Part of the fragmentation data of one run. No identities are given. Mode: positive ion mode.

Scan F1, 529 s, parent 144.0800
84.076 (37), 88.106 (9), 101.075 (8), 102.118 (28), 111.104 (17), 114.058 (8), 115.016 (9), 117.086 (87), 127.069 (100), 129.170 (5)

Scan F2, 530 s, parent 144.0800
101.122 (6), 117.131 (79), 118.112 (19), 126.132 (33), 127.157 (100), 129.163 (5)

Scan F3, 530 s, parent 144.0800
85.094 (5), 88.123 (6), 101.965 (7), 118.147 (13), 126.151 (24), 127.065 (100), 128.109 (6)

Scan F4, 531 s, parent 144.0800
84.103 (13), 99.135 (34), 101.096 (8), 112.085 (24), 117.081 (29), 126.094 (21), 127.115 (100)

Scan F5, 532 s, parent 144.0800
101.035 (13), 102.046 (34), 103.126 (4), 117.096 (88), 118.086 (5), 127.127 (100)

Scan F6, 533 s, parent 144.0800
84.115 (6), 98.103 (8), 99.038 (8), 101.980 (6), 117.029 (19), 127.112 (100)

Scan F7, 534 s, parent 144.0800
85.106 (6), 101.077 (10), 102.048 (9), 117.105 (63), 126.096 (20), 127.104 (100)

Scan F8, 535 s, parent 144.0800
84.115 (11), 100.957 (12), 112.033 (34), 116.142 (13), 117.119 (36), 126.129 (14), 127.089 (100)

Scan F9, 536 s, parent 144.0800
69.090 (4), 84.075 (15), 85.110 (11), 99.134 (34), 112.042 (29), 126.160 (16), 127.015 (100)

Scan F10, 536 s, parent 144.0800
99.051 (41), 101.120 (15), 111.123 (12), 112.140 (100), 113.152 (7), 116.125 (9), 126.162 (52), 128.051 (10)

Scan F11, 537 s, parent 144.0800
88.100 (7), 99.044 (25), 101.066 (8), 112.147 (24), 127.082 (100)

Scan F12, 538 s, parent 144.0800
85.048 (6), 88.069 (4), 99.065 (29), 101.045 (6), 102.044 (6), 112.075 (39), 117.059 (13), 126.087 (16), 127.013 (100)

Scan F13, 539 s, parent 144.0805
88.105 (7), 101.091 (4), 102.124 (7), 112.104 (47), 113.096 (6), 126.071 (17), 127.054 (100)

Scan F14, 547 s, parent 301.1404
171.029 (10), 200.973 (8), 229.042 (4), 245.108 (100), 255.109 (14), 256.297 (8), 257.097 (30), 269.249 (9), 283.200 (17)

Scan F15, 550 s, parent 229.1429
129.103 (37), 141.040 (4), 147.082 (48), 187.208 (5), 193.131 (10), 197.010 (6), 211.169 (100)

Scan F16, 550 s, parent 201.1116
111.123 (26), 129.091 (87), 147.041 (6), 169.062 (5), 172.999 (5), 183.121 (100)

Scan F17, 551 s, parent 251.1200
191.125 (6), 205.021 (10), 207.060 (6), 208.954 (4), 218.979 (20), 222.960 (100), 233.096 (16)

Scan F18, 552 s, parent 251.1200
190.977 (5), 204.951 (10), 207.036 (5), 218.980 (17), 222.994 (100), 233.110 (13)

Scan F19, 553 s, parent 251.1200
191.073 (6), 205.013 (9), 207.134 (5), 209.152 (5), 219.056 (17), 223.050 (100), 233.175 (16)

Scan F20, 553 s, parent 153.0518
93.132 (15), 111.124 (14), 121.115 (100), 125.117 (46), 135.087 (84), 136.012 (9), 139.146 (7)

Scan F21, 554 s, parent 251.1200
190.994 (6), 204.979 (9), 206.992 (4), 209.041 (4), 219.084 (23), 222.978 (100), 233.160 (14)

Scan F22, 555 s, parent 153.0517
95.083 (5), 97.116 (7), 109.122 (11), 111.113 (17), 121.082 (100), 125.061 (59), 135.111 (95), 136.150 (9), 139.103 (8)

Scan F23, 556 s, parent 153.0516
93.125 (9), 95.100 (7), 107.096 (22), 111.088 (18), 121.057 (100), 125.080 (56), 135.060 (93), 136.176 (10), 139.085 (8)

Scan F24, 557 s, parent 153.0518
83.112 (6), 93.131 (10), 107.092 (20), 108.976 (9), 121.032 (100), 123.115 (5), 125.040 (48), 135.070 (82), 136.028 (7), 139.084 (10)

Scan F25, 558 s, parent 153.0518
93.095 (14), 97.122 (6), 109.126 (10), 111.115 (19), 121.075 (100), 123.120 (6), 125.098 (52), 135.086 (74), 139.141 (8)

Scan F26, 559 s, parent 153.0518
95.087 (4), 109.110 (9), 111.117 (14), 121.092 (100), 123.136 (4), 125.119 (41), 135.110 (76), 136.146 (5), 139.133 (6)

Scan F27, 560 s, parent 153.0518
107.064 (15), 109.103 (8), 121.042 (100), 125.058 (34), 135.050 (70), 136.094 (4), 139.129 (7)

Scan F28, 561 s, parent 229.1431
111.106 (7), 129.101 (39), 141.103 (6), 147.102 (45), 193.194 (11), 197.007 (7), 201.019 (8), 211.140 (100)

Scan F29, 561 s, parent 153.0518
83.061 (5), 93.091 (9), 107.069 (17), 109.140 (9), 111.089 (14), 121.008 (100), 125.105 (39), 135.055 (77), 136.040 (6), 139.070 (7)

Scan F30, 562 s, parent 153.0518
93.114 (8), 109.090 (5), 111.095 (15), 121.137 (100), 123.129 (5), 125.071 (43), 135.076 (77), 136.002 (5), 139.074 (9)

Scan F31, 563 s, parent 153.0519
93.124 (10), 97.062 (6), 111.086 (15), 121.035 (100), 125.037 (39), 135.065 (85), 136.171 (6), 139.131 (7)

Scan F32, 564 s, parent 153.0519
97.097 (7), 109.090 (5), 111.136 (20), 121.067 (100), 125.091 (47), 135.093 (85), 136.115 (6), 139.089 (9)

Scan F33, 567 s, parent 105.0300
73.080 (14), 77.043 (100), 87.029 (18)

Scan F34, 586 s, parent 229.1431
83.100 (5), 111.088 (7), 129.101 (39), 147.092 (44), 193.096 (13), 197.015 (7), 211.129 (100)

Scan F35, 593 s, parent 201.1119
111.062 (27), 129.071 (89), 147.080 (6), 155.038 (5), 169.051 (8), 173.055 (7), 183.096 (100)

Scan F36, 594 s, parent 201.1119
111.048 (25), 129.062 (84), 147.051 (6), 155.024 (5), 157.071 (4), 169.009 (10), 173.043 (6), 183.042 (100)

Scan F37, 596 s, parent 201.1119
111.077 (28), 129.087 (89), 147.087 (7), 155.085 (5), 169.087 (9), 173.055 (9), 183.109 (100)

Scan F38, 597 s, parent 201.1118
111.086 (28), 129.069 (86), 147.091 (6), 155.070 (6), 157.060 (4), 169.045 (13), 173.064 (11), 183.106 (100)

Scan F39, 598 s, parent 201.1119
111.087 (30), 129.065 (86), 147.076 (7), 155.035 (7), 157.013 (4), 159.065 (5), 169.037 (11), 173.151 (11), 183.082 (100)

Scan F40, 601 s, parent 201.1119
101.077 (5), 111.071 (34), 129.038 (87), 147.072 (8), 155.052 (6), 159.073 (5), 169.041 (11), 172.999 (10), 183.106 (100)

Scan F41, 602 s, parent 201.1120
111.103 (33), 129.086 (99), 147.093 (7), 155.069 (6), 157.108 (5), 159.122 (7), 169.081 (11), 173.082 (12), 183.114 (100)

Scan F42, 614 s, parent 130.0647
74.074 (54), 84.082 (100), 85.111 (8), 86.059 (15), 87.070 (34), 101.077 (8), 102.084 (32), 103.091 (11)

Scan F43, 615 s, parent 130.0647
70.082 (5), 84.061 (100), 84.981 (8), 86.086 (9), 87.050 (31), 88.062 (20), 98.096 (15), 101.069 (6), 103.040 (6), 113.113 (16)

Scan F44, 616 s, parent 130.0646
69.992 (5), 74.076 (41), 84.108 (100), 85.119 (10), 86.004 (16), 86.995 (34), 99.110 (7), 102.134 (26), 112.102 (24), 113.061 (14)

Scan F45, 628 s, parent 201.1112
111.071 (26), 129.057 (91), 147.118 (7), 159.165 (5), 169.066 (6), 173.083 (7), 183.075 (100)

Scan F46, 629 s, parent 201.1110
111.083 (25), 129.032 (95), 145.002 (5), 147.056 (7), 173.137 (8), 183.057 (100)

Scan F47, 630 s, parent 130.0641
60.014 (11), 70.099 (25), 85.106 (54), 87.113 (90), 103.020 (13), 112.116 (100)

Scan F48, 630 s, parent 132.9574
86.095 (7), 87.066 (9), 88.076 (10), 89.003 (65), 91.107 (5), 101.001 (53), 105.097 (100)

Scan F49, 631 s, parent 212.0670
127.168 (17), 153.179 (14), 166.100 (14), 168.153 (35), 169.096 (22), 180.197 (13), 181.120 (40), 193.107 (33), 194.088 (100), 195.125 (16)

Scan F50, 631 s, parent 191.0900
130.150 (51), 131.099 (84), 172.108 (28), 173.099 (100)

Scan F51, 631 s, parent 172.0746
54.976 (30), 88.110 (8), 89.107 (5), 130.088 (100), 154.061 (19), 155.073 (7)

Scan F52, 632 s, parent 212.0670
153.032 (13), 167.187 (7), 168.068 (55), 170.129 (7), 180.115 (20), 181.148 (34), 183.196 (11), 184.183 (13), 193.141 (10), 194.170 (100)

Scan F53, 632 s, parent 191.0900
130.109 (43), 131.100 (91), 172.106 (20), 173.058 (100)

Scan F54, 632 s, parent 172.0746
55.011 (36), 88.088 (7), 89.108 (5), 130.085 (100), 154.084 (17), 155.158 (9)

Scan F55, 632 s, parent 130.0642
56.179 (9), 70.305 (12), 84.235 (100), 87.173 (19), 88.174 (8), 90.212 (6), 102.054 (10), 103.520 (5), 112.025 (10), 113.356 (7)

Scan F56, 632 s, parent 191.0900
130.086 (34), 131.112 (85), 172.116 (16), 173.104 (100)

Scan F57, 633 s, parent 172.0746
55.048 (40), 130.055 (100), 154.054 (20), 155.077 (10)

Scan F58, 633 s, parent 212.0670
127.138 (16), 152.199 (11), 166.159 (15), 168.040 (36), 177.109 (11), 180.180 (20), 181.186 (34), 182.875 (15), 193.048 (30), 194.182 (100)

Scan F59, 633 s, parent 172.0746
55.045 (41), 130.108 (100), 140.020 (5), 154.080 (23), 155.163 (7)

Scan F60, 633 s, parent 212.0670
147.105 (20), 168.163 (56), 169.157 (21), 181.218 (26), 182.144 (14), 183.140 (13), 184.068 (22), 193.129 (31), 194.179 (100), 197.109 (13)

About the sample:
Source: Homo sapiens
Acquired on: LTQ Orbitrap Velos (Thermo Scientific)
Material: maternal plasma
Title: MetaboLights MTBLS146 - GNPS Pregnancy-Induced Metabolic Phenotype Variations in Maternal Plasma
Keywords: Homo sapiens
MassIVE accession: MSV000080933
